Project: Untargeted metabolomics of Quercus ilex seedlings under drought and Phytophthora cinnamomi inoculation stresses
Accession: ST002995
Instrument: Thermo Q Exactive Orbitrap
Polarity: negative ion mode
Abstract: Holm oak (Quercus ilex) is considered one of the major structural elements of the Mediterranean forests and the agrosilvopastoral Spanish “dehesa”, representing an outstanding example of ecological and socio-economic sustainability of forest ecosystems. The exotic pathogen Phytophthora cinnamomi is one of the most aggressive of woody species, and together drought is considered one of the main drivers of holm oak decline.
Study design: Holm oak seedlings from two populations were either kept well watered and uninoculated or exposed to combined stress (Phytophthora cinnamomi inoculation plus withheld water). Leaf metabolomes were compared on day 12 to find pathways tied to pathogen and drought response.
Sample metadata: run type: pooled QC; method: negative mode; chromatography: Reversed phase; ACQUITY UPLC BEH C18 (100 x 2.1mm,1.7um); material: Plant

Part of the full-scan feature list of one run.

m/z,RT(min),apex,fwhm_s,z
633.380,9.76,7.0e5,2,-
112.981,9.77,2.5e6,2,-
511.248,9.78,5.1e5,3,-
669.349,9.80,1.5e6,5,1
737.337,9.80,4.4e5,5,1
315.254,9.81,9.4e5,3,-
112.982,9.82,3.0e6,18,-
365.140,9.82,1.4e6,6,1
433.128,9.82,5.0e5,5,-
112.819,9.84,7.9e5,8,-
271.228,9.89,5.6e5,6,-
293.212,9.92,5.1e5,6,-
91.004,9.93,3.5e6,11,-
295.228,9.93,2.8e6,3,1
363.215,9.93,5.6e5,3,-
265.148,9.96,1.1e6,16,-
492.354,9.96,6.8e5,3,-
198.932,9.97,9.6e5,164,-
585.341,9.97,4.4e5,4,-
669.349,9.98,7.9e5,3,-
450.359,9.98,6.8e5,2,-
415.317,10.00,4.9e5,2,-
857.340,10.01,2.1e6,3,1
311.223,10.01,1.3e6,2,-
132.923,10.01,7.2e5,195,-
113.153,10.01,6.2e5,3,-
711.336,10.01,5.7e5,3,-
925.327,10.01,5.6e5,3,-
80.153,10.01,5.1e5,2,-
241.072,10.05,8.4e5,36,-
333.135,10.07,3.9e6,4,1
144.923,10.07,3.3e6,27,-
401.122,10.07,1.3e6,3,-
613.280,10.08,1.3e6,3,1
419.301,10.08,8.5e5,6,-
469.110,10.08,6.0e5,3,-
131.944,10.09,2.1e6,13,-
630.302,10.09,7.2e5,2,-
248.950,10.09,4.9e5,15,-
474.262,10.11,2.7e6,2,-
857.340,10.11,1.7e6,3,-
204.971,10.11,4.7e5,15,-
517.353,10.12,2.2e6,3,-
539.335,10.12,2.1e6,3,1
365.230,10.12,2.0e6,3,1
607.323,10.12,1.2e6,3,-
433.218,10.12,8.2e5,3,-
295.228,10.12,7.4e5,3,-
266.919,10.13,2.7e6,78,-
379.156,10.15,1.7e6,15,1
447.143,10.15,7.1e5,7,-
279.163,10.15,5.7e5,6,-
118.927,10.15,4.4e5,43,-
99.926,10.16,1.3e6,29,-
212.911,10.17,1.8e6,94,-
695.287,10.17,1.8e6,3,-
611.283,10.17,1.3e6,3,-
116.921,10.17,8.6e5,191,-
519.369,10.17,4.5e5,9,-
630.303,10.19,1.2e6,3,-
474.262,10.21,3.4e6,3,1
997.516,10.21,7.6e5,5,1
91.004,10.24,3.4e6,15,-
323.168,10.24,6.4e5,23,1
723.380,10.26,4.3e6,3,1
695.287,10.26,1.9e6,3,1
471.348,10.26,1.7e6,3,1
611.283,10.26,1.5e6,3,-
539.335,10.26,1.2e6,3,-
645.258,10.26,1.2e6,5,-
791.368,10.26,1.1e6,3,-
607.323,10.26,7.8e5,2,-
277.217,10.26,6.4e5,6,-
238.932,10.26,6.0e5,236,-
248.947,10.26,5.0e5,63,-
478.390,10.27,1.7e6,3,1
299.259,10.28,3.5e6,3,1
249.149,10.28,3.1e6,2,-
553.263,10.28,2.7e6,5,1
367.246,10.28,7.5e5,2,-
899.465,10.30,6.8e5,4,1
571.222,10.30,5.6e5,3,-
469.281,10.31,5.7e5,6,-
101.934,10.34,4.2e6,207,-
723.380,10.34,3.2e6,3,1
564.330,10.34,1.9e6,3,-
428.208,10.34,7.2e5,3,-
91.004,10.35,3.5e6,5,-
577.268,10.35,2.9e6,3,1
593.273,10.35,2.6e6,3,1
476.278,10.35,1.5e6,3,-
279.163,10.35,7.6e5,3,-
277.184,10.35,6.1e5,7,-
519.369,10.38,1.6e6,4,1
587.356,10.38,1.1e6,3,-
377.161,10.39,1.5e6,3,-
597.134,10.39,6.0e5,15,-
513.131,10.39,4.8e5,10,-
629.315,10.40,1.2e6,3,-
175.025,10.40,8.4e5,4,-
431.220,10.40,7.5e5,2,-
883.470,10.40,5.5e5,4,1
699.380,10.42,3.8e6,2,-
564.330,10.43,2.4e6,3,-
91.004,10.45,3.8e6,7,-
476.278,10.45,2.2e6,3,-
577.268,10.45,1.8e6,6,1
461.159,10.46,2.6e6,15,1
379.156,10.46,1.4e6,8,1
529.146,10.46,1.1e6,16,1
455.142,10.46,5.4e5,15,1
445.143,10.46,4.7e5,14,1
102.932,10.47,1.2e6,172,-
131.944,10.49,2.2e6,14,-
279.163,10.49,1.5e6,4,-
629.316,10.49,1.3e6,2,-
593.273,10.50,1.6e6,3,1
487.291,10.50,9.4e5,5,1
519.369,10.50,7.3e5,4,-
587.356,10.50,7.0e5,3,-
248.581,10.50,6.4e5,35,-
699.381,10.51,4.9e6,3,1
767.368,10.51,1.3e6,3,-
505.302,10.51,1.2e6,3,-
431.220,10.51,7.5e5,4,-
313.164,10.51,6.5e5,7,-
99.926,10.53,1.1e6,15,-
851.516,10.55,1.2e6,2,-
421.188,10.55,1.0e6,3,-
91.004,10.57,2.9e6,10,-
537.328,10.57,1.2e6,2,-
505.258,10.57,5.7e5,2,-
566.346,10.58,4.3e6,2,1
248.080,10.58,2.4e6,36,-
634.333,10.58,9.5e5,2,-
725.396,10.58,7.6e5,5,-
112.982,10.60,3.0e6,15,-
478.294,10.60,1.1e6,2,-
587.356,10.60,1.0e6,5,-
519.369,10.60,9.7e5,3,-
452.278,10.61,1.8e6,2,-
501.359,10.62,3.7e6,2,-
91.004,10.62,3.0e6,3,-
591.328,10.62,2.2e6,2,-
339.200,10.64,5.0e6,18,1
563.343,10.64,2.4e6,2,1
421.226,10.64,2.0e6,3,1
78.959,10.64,1.7e6,10,-
407.187,10.64,4.5e5,21,-
397.226,10.65,4.6e6,3,1
537.328,10.65,1.9e6,3,-
465.214,10.65,6.2e5,4,-
463.291,10.66,1.1e6,5,1
566.346,10.68,3.2e6,3,-
131.944,10.68,2.2e6,117,-
98.939,10.68,1.3e6,199,-
128.950,10.68,9.7e5,187,-
132.942,10.68,6.0e5,166,-
144.924,10.69,3.3e6,5,-
271.228,10.69,1.3e6,2,-
441.253,10.72,2.0e6,4,1
563.343,10.72,1.5e6,3,-
523.340,10.72,1.2e6,4,1
591.328,10.72,9.5e5,4,1
595.289,10.73,5.6e5,4,-
489.307,10.73,4.7e5,5,-
291.200,10.73,4.6e5,9,-
485.279,10.76,1.2e6,4,-
144.923,10.77,4.0e6,10,-
91.004,10.77,3.4e6,16,-
306.919,10.77,6.6e5,237,-
433.236,10.81,5.6e5,4,-
529.305,10.81,5.4e5,3,-
112.819,10.81,5.3e5,4,-
549.244,10.89,9.0e5,4,-
455.250,10.91,1.3e6,4,-
299.259,10.91,5.0e5,5,-
361.167,10.92,1.4e6,3,1
266.919,10.92,1.1e6,48,-
248.965,10.92,4.9e5,16,-
429.154,10.92,4.7e5,3,-
396.218,10.94,2.6e6,3,-
91.004,10.98,2.9e6,14,-
403.264,10.98,6.3e5,2,-
507.272,10.99,8.2e5,3,-
144.923,11.00,4.0e6,22,-
469.266,11.00,6.2e5,7,1
145.924,11.00,5.1e5,23,-
669.579,11.03,2.9e6,2,1
737.566,11.03,2.3e6,2,-
755.524,11.03,1.5e6,2,1
328.903,11.04,8.5e5,59,-
355.158,11.04,5.1e5,3,-
396.891,11.06,5.4e5,182,-
112.992,11.09,8.9e5,13,-
549.244,11.09,8.5e5,4,1
459.327,11.10,1.6e6,5,-
353.215,11.10,1.6e6,16,1
555.284,11.11,1.8e6,4,1
112.982,11.13,2.3e6,22,-
